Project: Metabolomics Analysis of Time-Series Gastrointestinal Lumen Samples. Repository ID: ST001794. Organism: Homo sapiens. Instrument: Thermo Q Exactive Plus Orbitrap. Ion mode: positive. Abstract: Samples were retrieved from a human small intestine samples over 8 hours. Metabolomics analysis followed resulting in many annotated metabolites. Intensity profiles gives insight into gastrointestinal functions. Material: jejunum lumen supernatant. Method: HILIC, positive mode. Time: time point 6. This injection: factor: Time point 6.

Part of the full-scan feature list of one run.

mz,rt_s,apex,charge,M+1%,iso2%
832.242,56,3.1e5,-,-,-
833.244,56,3.0e5,1,67,37
647.460,56,1.7e6,1,46,10
684.204,56,1.3e6,1,58,41
758.223,56,6.0e5,1,67,48
214.030,57,5.0e5,-,-,-
685.437,57,2.9e5,1,52,-
73.715,57,2.7e5,-,-,-
78.722,57,2.1e5,-,-,-
694.497,57,1.9e5,-,-,-
75.607,57,1.8e5,-,-,-
623.387,57,1.6e5,-,-,-
419.316,58,1.1e6,1,31,-
60.045,58,8.1e5,-,-,-
518.370,58,7.4e5,-,-,-
628.196,58,2.1e5,1,63,31
464.374,58,6.1e5,1,30,-
391.285,58,4.6e5,1,26,-
546.401,58,3.8e5,1,33,-
371.316,58,3.4e5,-,-,-
416.374,58,2.4e5,-,-,-
356.280,58,2.2e5,-,-,-
436.343,58,2.2e5,-,-,-
371.102,58,1.8e5,1,20,-
80.050,58,1.8e5,-,-,-
531.409,58,1.7e5,-,-,-
311.295,58,1.9e5,-,-,-
554.177,58,1.6e5,-,-,-
300.290,59,3.8e5,-,-,-
214.030,59,3.6e5,-,-,-
432.369,59,3.5e5,-,-,-
314.306,59,3.3e5,-,-,-
283.264,59,2.8e5,-,-,-
328.322,59,2.2e5,-,-,-
519.373,59,2.1e5,-,-,-
364.270,59,1.9e5,-,-,-
269.248,59,7.5e5,1,19,-
255.232,59,5.7e5,-,-,-
241.217,59,5.7e5,-,-,-
279.160,59,5.5e5,-,-,-
